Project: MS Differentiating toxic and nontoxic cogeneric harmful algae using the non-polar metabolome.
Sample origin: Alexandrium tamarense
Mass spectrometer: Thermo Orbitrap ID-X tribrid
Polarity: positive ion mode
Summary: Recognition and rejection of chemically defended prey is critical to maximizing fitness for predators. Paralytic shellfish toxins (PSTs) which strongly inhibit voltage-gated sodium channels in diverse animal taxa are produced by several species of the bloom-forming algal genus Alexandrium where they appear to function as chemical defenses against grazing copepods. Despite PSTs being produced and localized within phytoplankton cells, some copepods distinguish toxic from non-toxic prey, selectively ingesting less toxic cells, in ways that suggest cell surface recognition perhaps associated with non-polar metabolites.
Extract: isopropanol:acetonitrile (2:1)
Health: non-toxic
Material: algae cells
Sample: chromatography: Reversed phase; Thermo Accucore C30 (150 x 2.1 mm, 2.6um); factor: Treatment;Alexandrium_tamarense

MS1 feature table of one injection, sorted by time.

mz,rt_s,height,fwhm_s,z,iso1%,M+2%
540.387,139,2.0e6,2,1,32,-
798.483,139,1.8e6,3,1,37,-
823.460,139,1.4e6,4,1,49,14
714.390,139,1.0e6,3,1,30,-
1008.589,139,8.5e5,5,1,49,-
794.518,139,7.4e5,2,-,-,-
992.594,139,7.0e5,6,1,67,20
387.311,139,6.9e5,3,-,-,-
599.410,139,5.8e5,16,-,-,-
559.388,139,5.6e5,3,2,76,-
422.348,139,5.6e5,3,-,-,-
620.392,139,5.2e5,3,-,-,-
602.427,139,5.0e5,4,-,-,-
990.579,139,5.0e5,3,1,59,-
677.481,139,4.6e5,2,-,-,-
537.375,139,4.4e5,4,2,86,-
289.274,139,3.6e5,3,-,-,-
879.602,139,3.4e5,14,-,-,-
697.363,139,3.3e5,3,-,-,-
790.547,139,3.2e5,4,1,50,-
997.549,139,3.2e5,6,1,73,-
940.570,139,3.2e5,5,-,-,-
506.849,139,3.1e5,4,2,50,-
832.536,139,3.1e5,3,1,43,-
995.534,139,2.8e5,3,1,44,-
838.546,140,1.5e6,3,1,59,17
908.625,140,9.8e5,4,1,72,-
862.603,140,6.9e5,3,-,-,-
872.588,140,5.7e5,2,1,68,-
633.455,140,4.6e5,3,-,-,-
450.379,140,4.2e5,3,-,-,-
311.256,140,2.7e5,2,-,-,-
882.524,140,1.9e6,5,1,50,16
922.603,140,5.0e5,4,1,77,-
432.388,140,4.0e5,6,-,-,-
936.620,140,3.4e5,4,-,-,-
515.362,140,3.3e5,3,-,-,-
624.447,141,3.0e6,3,1,35,-
629.347,141,1.8e6,3,1,41,-
728.510,141,1.7e6,3,1,58,-
910.604,141,1.5e6,3,1,47,-
354.337,141,1.0e6,4,1,22,-
776.510,141,1.0e6,4,1,43,-
860.588,141,1.0e6,8,1,62,-
804.562,141,9.5e5,4,-,-,-
734.463,141,8.5e5,3,1,42,-
734.520,141,8.2e5,3,-,-,-
589.429,141,7.3e5,3,1,23,-
942.630,141,6.2e5,8,-,-,-
335.303,141,5.8e5,3,-,-,-
819.509,141,5.6e5,4,-,-,-
878.599,141,5.6e5,7,-,-,-
790.526,141,5.2e5,3,1,59,-
399.395,141,4.7e5,4,-,-,-
968.664,141,3.6e5,4,1,81,-
954.630,141,3.5e5,7,-,-,-
1012.691,141,2.9e5,4,-,-,-
910.640,141,2.1e6,4,1,64,-
938.635,141,1.5e6,3,1,50,-
400.426,141,1.3e6,3,1,25,-
414.442,141,8.7e5,3,-,-,-
950.699,141,5.5e5,3,-,-,-
336.326,141,4.8e5,5,-,-,-
776.531,141,4.1e5,3,-,-,-
568.478,141,3.3e5,2,-,-,-
431.384,142,1.4e6,7,-,-,-
545.402,142,8.3e5,4,1,31,-
880.613,142,4.9e5,3,1,78,-
833.481,142,3.8e5,4,-,-,-
429.405,142,3.8e5,3,-,-,-
706.489,142,3.3e5,4,-,-,-
966.703,143,1.8e6,3,1,47,21
862.646,143,1.1e6,3,1,39,-
980.719,143,6.6e5,3,-,-,-
906.672,143,6.5e5,3,1,63,-
846.609,143,5.1e5,3,1,69,-
524.452,143,4.7e5,2,-,-,-
836.586,143,4.7e5,3,1,45,-
807.556,143,3.5e5,2,1,58,-
825.564,143,3.2e5,2,-,-,-
714.605,143,1.1e6,2,1,40,-
720.505,143,8.3e5,4,1,48,-
668.473,143,6.6e5,3,-,-,-
844.521,143,5.1e5,7,1,45,-
792.561,143,4.6e5,8,1,51,-
906.609,143,4.0e5,3,1,60,-
753.362,143,3.9e5,3,-,-,-
843.577,143,2.8e5,3,1,84,-
501.376,144,2.4e6,3,1,30,-
846.573,144,2.0e6,8,1,48,-
818.620,144,1.1e6,4,1,56,-
563.265,144,5.2e5,3,-,-,-
800.516,144,5.1e5,2,1,39,-
820.557,144,4.9e5,3,-,-,-
435.368,144,4.3e5,3,-,-,-
841.542,144,3.6e5,6,-,-,-
816.547,144,3.3e5,3,-,-,-
826.510,144,3.2e5,4,-,-,-
685.578,144,3.0e6,3,-,-,-
815.527,144,2.6e6,3,1,46,18
406.329,144,2.0e6,6,1,22,-
427.195,144,1.8e6,3,1,21,-
848.588,144,1.7e6,8,1,50,16
896.556,144,1.5e6,6,1,57,-
774.594,144,1.3e6,3,1,43,-
864.583,144,9.8e5,9,1,54,-
846.536,144,8.5e5,4,1,40,-
803.514,144,8.0e5,9,-,-,-
829.477,144,6.7e5,4,1,45,57
376.319,144,5.8e5,3,-,-,-
863.607,144,5.2e5,14,-,-,-
722.520,144,4.9e5,4,1,61,-
954.539,144,4.7e5,4,1,46,-
340.394,144,4.5e5,3,-,-,-
379.263,144,4.3e5,3,-,-,-
357.281,144,4.3e5,3,-,-,-
725.514,144,4.0e5,3,-,-,-
1359.073,144,4.0e5,2,1,133,-
940.614,144,4.0e5,4,1,61,-
399.259,144,3.9e5,3,-,-,-
823.576,144,3.7e5,3,1,58,-
941.573,144,3.6e5,5,-,-,-
867.601,144,3.5e5,2,-,-,-
415.237,144,3.3e5,5,-,-,-
940.570,144,3.2e5,6,-,-,-
731.595,144,3.0e5,3,-,-,-
836.471,144,3.0e5,6,-,-,-
1043.788,144,2.8e5,3,1,75,-
703.588,145,2.3e6,3,-,-,-
374.307,145,1.7e6,3,1,25,-
712.515,145,1.4e6,4,-,-,-
313.274,145,1.4e6,3,1,15,-
683.543,145,1.1e6,3,1,33,-
712.430,145,1.1e6,3,1,46,-
348.311,145,8.3e5,4,-,-,-
828.526,145,6.3e5,6,1,66,-
779.549,145,6.0e5,3,1,45,-
820.482,145,5.8e5,3,1,51,22
798.536,145,5.2e5,3,1,67,-
173.448,145,5.1e5,3,-,-,-
707.503,145,4.9e5,3,1,65,-
373.311,145,4.6e5,3,-,-,-
679.418,145,4.0e5,3,1,58,-
839.586,145,3.7e5,3,-,-,-
669.547,145,3.6e5,4,1,37,-
784.578,145,3.5e5,3,-,-,-
806.578,145,3.0e5,6,-,-,-
621.391,145,2.9e5,2,-,-,-
862.583,145,2.9e5,4,1,59,-
884.565,145,2.8e5,6,1,85,-
1029.792,145,2.8e5,3,-,-,-
851.492,145,2.7e5,4,-,-,-
331.284,145,2.0e6,4,1,18,-
391.342,145,1.6e6,3,1,24,-
582.407,145,1.1e6,3,-,-,-
735.523,145,6.6e5,3,1,51,-
674.463,145,6.5e5,3,1,49,-
660.424,145,3.6e5,4,-,-,-
1160.797,145,3.5e5,2,1,38,-
730.568,146,1.7e6,3,1,44,10
940.651,146,1.3e6,4,1,68,25
833.481,146,8.4e5,3,1,52,-
826.568,146,7.9e5,4,1,40,52
830.542,146,4.9e5,4,-,-,-
956.646,146,4.4e5,7,1,73,-
714.390,146,4.4e5,2,-,-,-
838.583,146,4.1e5,3,-,-,-
738.552,146,4.0e5,3,-,-,-
848.550,146,3.5e5,6,-,-,-
970.662,146,2.8e5,9,1,50,-
625.425,146,2.9e6,3,1,39,12
565.404,146,1.2e6,4,1,47,-
369.298,146,1.1e6,3,1,27,-
732.616,146,7.9e5,3,1,32,-
812.588,146,6.2e5,6,1,52,-
691.497,146,6.1e5,3,-,-,-
250.178,146,5.3e5,5,-,-,-
835.497,146,4.4e5,3,1,45,-
782.541,146,4.1e5,11,-,-,-
173.133,146,3.5e5,3,-,-,-
266.173,146,3.3e5,5,-,-,-
173.449,146,2.8e5,3,-,-,-
932.601,147,2.9e6,3,1,57,33
347.316,147,2.5e6,3,1,21,-
364.342,147,2.3e6,3,1,23,-
900.598,147,1.9e6,3,1,59,-
628.195,147,1.8e6,3,1,41,33
228.196,147,1.5e6,5,1,11,-
338.342,147,9.4e5,15,1,36,-
880.594,147,8.4e5,4,1,42,61
829.542,147,5.6e5,3,-,-,-
740.552,147,5.1e5,3,-,-,-
226.180,147,4.3e5,4,-,-,-
706.431,147,4.3e5,3,-,-,-
864.562,147,3.5e5,5,1,47,-
647.471,147,3.4e5,4,-,-,-
582.458,147,3.0e5,3,-,-,-
656.226,147,2.7e5,3,-,-,-
209.154,147,2.7e5,6,-,-,-
937.557,148,3.1e6,3,1,61,27
